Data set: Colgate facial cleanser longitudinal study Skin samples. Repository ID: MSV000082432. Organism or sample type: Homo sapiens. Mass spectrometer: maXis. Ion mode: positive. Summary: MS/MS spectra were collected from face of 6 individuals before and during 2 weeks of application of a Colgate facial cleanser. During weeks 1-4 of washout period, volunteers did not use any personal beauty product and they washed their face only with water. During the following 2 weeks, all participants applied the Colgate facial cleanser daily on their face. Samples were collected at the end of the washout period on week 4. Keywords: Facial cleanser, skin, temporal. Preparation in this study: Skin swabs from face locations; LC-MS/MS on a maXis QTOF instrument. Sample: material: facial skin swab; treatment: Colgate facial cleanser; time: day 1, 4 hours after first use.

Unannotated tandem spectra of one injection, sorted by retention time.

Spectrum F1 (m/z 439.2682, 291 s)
94.0721|29
95.0872|27
117.0670|36
117.1004|28
163.0732|30
175.1432|27
184.1455|31
227.1303|44
294.1860|36
323.1772|28
345.2795|27
361.1944|28
437.2499|31
439.2674|100

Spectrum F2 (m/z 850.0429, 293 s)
199.1155|6
319.9427|6
320.9113|6
321.1399|6
337.9449|6
543.9625|6
563.9616|8
655.9818|8
675.9882|20
676.9936|6
807.9994|100
809.0128|22
847.4418|9
850.0527|28

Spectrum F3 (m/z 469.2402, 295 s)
99.0805|18
119.0842|20
193.1078|14
205.1227|24
209.1220|14
225.1091|29
251.1541|14
251.2024|14
303.2047|14
450.2875|14
451.2722|16
453.3024|15
467.2817|23
469.2415|100

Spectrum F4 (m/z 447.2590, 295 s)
140.0709|32
143.0949|29
153.0928|34
185.1134|54
203.1810|27
227.1229|58
245.1373|99
253.0984|31
259.1548|53
329.2036|30
389.2377|28
429.2102|31
429.2531|100
430.2494|29

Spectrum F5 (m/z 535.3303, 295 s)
124.1188|29
151.1206|41
173.1527|27
175.1124|35
184.0727|100
211.0226|29
271.1339|35
315.1655|29
319.1888|37
321.1749|31
353.2550|32
455.3351|28
521.3486|28
533.3127|67

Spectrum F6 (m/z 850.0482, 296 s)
175.9877|5
227.9182|3
228.9080|3
248.9146|3
339.9463|4
431.9375|4
523.9613|3
543.9659|4
563.9735|5
675.9971|9
808.0024|100
809.0098|20
810.0294|4
850.0557|58

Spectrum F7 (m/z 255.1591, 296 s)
109.0874|14
115.1073|13
125.0983|14
137.1056|15
146.1210|13
163.1009|22
164.1104|16
209.1013|12
209.1294|20
227.1371|100
228.1389|43
233.0421|15
237.2319|28
255.1630|66

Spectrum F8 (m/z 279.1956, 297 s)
95.0875|69
107.0850|56
119.0824|82
132.1075|54
149.1288|59
162.1253|60
181.1174|58
193.1073|63
194.1212|54
203.0907|64
205.1583|54
250.2592|100
261.1840|52
277.2194|54

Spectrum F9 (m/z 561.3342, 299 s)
127.0757|24
171.1385|85
211.1308|32
213.1037|25
227.1276|33
275.1312|30
319.1907|31
373.2203|68
487.3596|27
525.3052|39
543.3207|100
558.3852|76
559.2885|39
559.4053|31

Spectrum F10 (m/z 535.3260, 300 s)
184.0730|21
231.1715|20
235.0954|16
251.1665|20
257.1216|27
257.1884|19
273.1896|16
280.1673|18
335.1809|23
421.2240|17
477.3128|25
533.2975|100
533.3262|64
535.3268|80

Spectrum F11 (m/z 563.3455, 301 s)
193.1216|9
199.1388|7
227.1185|7
249.1871|7
261.1113|11
277.1798|13
298.1917|8
305.2117|8
319.1750|7
545.2963|8
545.3378|10
560.3287|9
561.3411|42
563.3430|100

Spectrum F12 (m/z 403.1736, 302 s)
85.0681|77
97.0284|78
116.0686|82
168.1179|100
188.9926|77
227.0983|78
227.1349|73
250.1198|75
267.0139|71
270.2450|69
281.1498|69
337.1925|78
357.3635|67
399.2590|69

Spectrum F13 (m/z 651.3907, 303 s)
121.0592|5
190.1064|5
238.0853|5
252.1736|5
337.0907|8
337.1281|5
375.2246|6
405.2195|5
507.2935|6
635.3951|5
649.3417|13
649.3860|6
649.4539|8
651.3967|100

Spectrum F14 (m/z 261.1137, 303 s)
107.0869|100
229.1105|82

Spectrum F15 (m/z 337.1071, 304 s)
143.1095|4
159.1155|5
171.1239|6
191.1065|4
274.2402|4
290.1801|4
303.1889|5
317.2311|4
318.2050|4
319.1847|10
319.2310|4
321.2491|4
335.2246|28
337.1083|100

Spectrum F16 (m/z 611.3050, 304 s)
109.0656|8
127.0746|8
171.1050|8
175.1143|7
183.1010|9
203.1054|11
211.0919|8
299.2444|8
542.3983|8
594.3496|9
596.3561|10
609.3337|18
609.3643|22
611.3132|100

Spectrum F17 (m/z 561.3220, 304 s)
141.1004|28
196.1030|31
211.1385|30
245.1460|29
265.1502|46
291.2082|29
299.2637|28
321.1682|28
334.2958|33
335.1773|31
541.3265|36
544.3252|28
559.3394|83
561.3177|100

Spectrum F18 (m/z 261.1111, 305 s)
95.0901|14
156.1092|24
191.1407|19
201.1140|20
261.1133|100

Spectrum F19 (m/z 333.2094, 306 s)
110.0644|80
149.0630|62
155.1444|82
165.0954|84
179.0965|76
194.1606|72
195.0143|67
223.0009|66
237.0251|62
261.2264|100
275.1649|99
280.2370|62
303.1746|62
316.1596|62

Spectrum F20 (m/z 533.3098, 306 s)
149.0544|62
160.0827|71
163.1094|68
227.1260|81
245.1380|63
245.1479|79
294.1052|57
327.2426|82
329.1918|57
393.2494|59
517.3336|100
531.2585|65
531.3406|81
531.3755|94

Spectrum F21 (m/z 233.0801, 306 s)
205.1936|20
233.0784|100

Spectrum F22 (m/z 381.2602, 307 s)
105.0687|10
126.1399|6
127.1108|6
137.0025|7
169.1249|7
183.1772|6
262.1490|6
273.1728|8
333.2092|7
347.2031|6
362.2262|6
379.2572|13
379.3017|8
381.2589|100

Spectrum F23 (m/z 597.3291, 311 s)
85.0685|30
97.0636|27
111.0833|52
127.0742|27
167.1091|27
191.1275|31
227.1385|37
239.1979|98
318.1758|29
337.2435|32
577.3726|46
581.3412|27
595.3381|46
597.3247|100

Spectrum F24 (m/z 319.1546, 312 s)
97.1028|27
139.1095|18
165.0551|13
207.1052|17
213.1457|13
215.1317|19
239.1956|100
240.1990|15
246.1891|18
256.1672|15
277.1846|14
285.1832|19
299.2753|14
301.2076|12

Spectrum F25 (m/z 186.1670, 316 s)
125.1021|28
128.1136|73
140.1104|20
142.0210|27
142.1252|21
153.0829|17
167.0780|17
168.1371|23
169.0858|53
169.1452|21
170.0627|20
182.1595|40
184.1605|30
186.1688|100

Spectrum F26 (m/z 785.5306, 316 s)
153.0496|15
167.0759|16
187.1506|14
221.1171|15
268.2653|100
269.1467|17
269.2719|17
338.2422|22
371.3237|74
393.2226|18
420.2748|15
435.2374|16
441.2083|16
468.3075|16

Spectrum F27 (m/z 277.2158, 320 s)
85.1027|16
86.1057|22
105.0727|18
109.1023|21
111.1242|32
125.1293|30
151.0438|21
167.1042|21
179.0762|22
194.1936|17
233.1575|25
251.1255|24
259.2083|17
277.2124|100

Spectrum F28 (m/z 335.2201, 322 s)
125.0962|6
135.0836|4
135.1142|4
153.1228|4
177.0934|5
183.1074|5
215.1681|5
291.1629|6
293.2005|4
294.2219|4
299.1964|4
317.2533|5
333.1896|5
335.2177|100

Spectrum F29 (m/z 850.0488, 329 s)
167.1063|4
248.9161|3
299.9285|5
370.9807|3
471.9634|4
541.9705|4
563.9677|6
655.9696|3
675.9858|12
693.9926|5
808.0000|100
809.0032|20
810.0016|5
850.0459|38

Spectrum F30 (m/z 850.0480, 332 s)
227.9258|7
245.9358|5
248.9140|5
300.2926|5
327.2437|4
359.9456|6
429.1914|4
543.9608|5
563.9672|5
655.9826|4
675.9896|12
808.0031|100
808.9955|10
850.0503|25

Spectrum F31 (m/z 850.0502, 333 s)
175.9862|6
195.1329|5
228.9203|5
237.9685|5
245.9338|7
365.2025|5
563.9639|5
635.9559|5
655.9708|7
675.9819|16
808.0037|100
809.0090|30
847.4873|6
850.0404|44

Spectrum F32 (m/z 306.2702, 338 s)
89.0576|54
107.0768|16
123.0793|16
133.0844|100
151.0961|85
152.1026|16
155.1832|17
164.1122|14
189.1252|14
199.2053|28
245.1761|17
275.1799|12
288.1966|13
290.1815|15

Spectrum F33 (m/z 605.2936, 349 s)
133.0860|1
239.0847|1
243.2334|1
265.1029|1
287.1439|1
287.2619|1
371.2278|1
485.3418|7
486.3454|2
525.3354|2
525.3967|11
526.3993|2
603.3757|1
605.2927|100

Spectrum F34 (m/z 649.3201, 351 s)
133.0861|1
177.1108|1
199.2086|1
221.1396|1
239.0876|1
529.3710|10
530.3676|3
548.3755|1
549.3856|1
569.3680|1
569.4261|10
570.4260|3
571.4301|1
649.3191|100

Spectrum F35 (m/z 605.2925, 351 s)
133.0868|11
177.1131|9
199.2037|9
221.1370|6
243.2362|11
244.2294|7
288.2602|6
332.2403|6
371.2270|17
485.3410|9
525.4009|100
526.4011|26
603.3851|15
605.2913|83

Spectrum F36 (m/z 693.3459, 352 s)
133.0851|6
177.1129|5
289.1466|3
331.2840|3
399.1799|5
421.2105|3
459.2739|3
573.3917|17
574.3998|7
593.4124|3
613.4520|25
614.4545|9
691.3630|2
693.3444|100

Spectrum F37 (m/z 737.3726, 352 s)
133.0846|1
175.0958|1
199.2062|2
243.2332|2
397.2362|1
617.4230|9
618.4274|4
635.4415|2
636.4316|3
637.4412|4
657.4783|13
658.4856|6
735.4276|1
737.3737|100

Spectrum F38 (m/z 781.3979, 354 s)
99.0413|11
177.1109|17
185.0786|11
227.1608|11
287.1465|11
655.4938|12
661.4347|14
662.4588|11
693.9954|42
694.9897|11
701.5049|31
702.4943|16
779.4958|16
781.4036|100

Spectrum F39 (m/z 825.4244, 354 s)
99.0452|18
227.1245|19
265.1020|19
311.2390|14
341.2649|30
375.1876|17
500.2777|17
705.4729|28
723.4894|30
725.4919|27
745.5245|30
746.5367|22
823.0158|16
825.4239|100

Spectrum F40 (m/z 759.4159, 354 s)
133.1032|7
165.0913|11
199.0916|7
209.1103|7
211.1376|6
314.1767|6
341.2726|16
423.2951|6
443.2097|12
553.3410|7
679.4586|100
680.4609|43
725.4483|8
756.4462|7

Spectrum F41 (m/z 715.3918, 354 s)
127.0751|19
200.0980|19
233.1166|19
250.1881|24
280.1660|22
281.1918|19
287.2018|21
341.2737|33
421.2207|28
443.2172|19
473.2887|19
635.4376|100
712.4172|27
713.4757|19

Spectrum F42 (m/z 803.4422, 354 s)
97.0647|8
143.1106|9
163.1151|8
195.1352|8
207.1361|8
249.1369|8
264.1170|8
299.1565|8
341.2713|10
448.2337|7
723.4837|100
724.4892|31
725.4455|8
725.4782|10

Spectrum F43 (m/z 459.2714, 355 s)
135.0995|12
163.0772|11
183.1494|11
195.1224|15
201.1625|11
294.2182|16
319.2843|100
320.2859|33
321.2962|13
363.3135|34
380.3384|12
399.2395|12
425.2967|15
444.3110|12

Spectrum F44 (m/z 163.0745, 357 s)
105.0324|34
163.0755|100

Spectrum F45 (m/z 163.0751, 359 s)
105.0333|27
163.0746|100

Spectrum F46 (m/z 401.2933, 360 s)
99.0728|9
128.0783|12
129.0674|8
149.1433|11
163.0738|51
207.0952|9
227.1412|12
240.2436|10
296.2932|100
297.2979|49
309.2198|9
325.1776|15
399.3490|17
401.2940|33

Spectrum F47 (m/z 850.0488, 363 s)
236.9624|4
299.9247|6
303.1942|4
319.9349|5
431.9441|4
451.9605|5
523.9575|5
563.9661|5
655.9767|4
675.9852|21
676.9953|4
808.0013|100
808.9958|24
850.0522|44

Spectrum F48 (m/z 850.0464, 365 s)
184.0720|4
231.1358|5
543.9695|6
563.9668|6
635.9662|5
655.9686|7
675.9896|13
676.9868|7
808.0051|100
809.0048|27
809.9741|4
810.0175|6
847.4987|9
850.0546|46

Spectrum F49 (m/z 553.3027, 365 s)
163.0706|2
193.0855|6
203.1156|2
291.1995|2
333.1016|2
341.1065|2
473.3435|100
474.3459|27
475.3452|7
476.3440|2
535.2979|2
537.3546|3

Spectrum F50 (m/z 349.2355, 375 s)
110.1024|7
127.1098|9
133.0872|7
193.1250|8
209.1712|11
219.2145|8
303.1900|8
307.2188|14
324.2317|7
326.2343|7
332.2248|6
333.2083|12
347.2158|8
349.2335|100

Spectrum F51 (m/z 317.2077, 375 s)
99.1163|9
149.0615|31
150.0615|6
153.1267|5
155.0980|10
165.1110|8
175.1489|6
184.1417|7
253.1939|4
271.1680|3
299.2077|3
300.2843|2
317.2069|100

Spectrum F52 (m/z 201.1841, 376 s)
101.0539|13
103.0754|18
118.0946|13
131.1082|13
141.1352|12
156.1067|11
183.1011|11
201.1820|100

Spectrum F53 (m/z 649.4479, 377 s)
87.0411|5
133.0869|6
155.0964|4
184.0708|10
222.1162|5
247.2085|7
283.1866|5
309.1821|6
407.2123|4
451.2217|5
646.4172|5
647.3768|8
647.4118|7
649.4492|100

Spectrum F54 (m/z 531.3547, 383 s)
136.1228|75
151.1138|100
159.1307|72
177.1241|75
179.1054|85
183.1391|81
241.1567|77
253.1354|92
257.1396|82
291.2253|75
299.1939|81
313.2836|73
477.3913|76
529.2784|80

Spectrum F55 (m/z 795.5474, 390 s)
118.0862|4
183.1020|5
184.0659|3
193.1336|3
197.0884|3
233.1482|4
241.0794|3
248.1339|3
461.2977|3
501.2331|5
775.4911|3
779.5612|4
793.4730|7
795.5405|100

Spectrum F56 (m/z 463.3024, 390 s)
111.1087|25
175.1045|26
183.1053|35
193.1401|36
199.1334|26
217.1585|29
217.1992|28
229.1228|26
331.1065|25
334.1977|30
363.2921|29
443.3513|25
461.2871|74
463.2969|100

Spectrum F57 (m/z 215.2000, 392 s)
101.0601|34
109.0984|23
117.0922|9
125.0918|6
173.1299|12
181.1241|9
215.1979|100

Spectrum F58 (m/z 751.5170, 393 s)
165.0550|1
243.1792|1
245.1573|1
293.2079|1
347.2230|1
363.2447|1
439.2927|1
565.3676|1
636.3429|1
747.5778|1
748.4636|2
749.4146|2
749.4555|4
751.5184|100

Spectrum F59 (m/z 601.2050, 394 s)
133.0834|2
185.1367|2
233.0798|15
234.0801|2
301.2177|2
381.0951|12
382.0946|4
479.1770|7
598.3878|2
598.4709|3
599.3544|3
599.4125|3
599.4637|2
601.2028|100

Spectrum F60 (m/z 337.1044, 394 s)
107.0872|5
129.0732|4
172.0855|3
175.1107|3
179.1831|4
218.1183|4
247.1905|4
293.2105|4
317.2036|4
317.2415|6
319.2815|6
335.1988|3
335.2265|9
337.1046|100
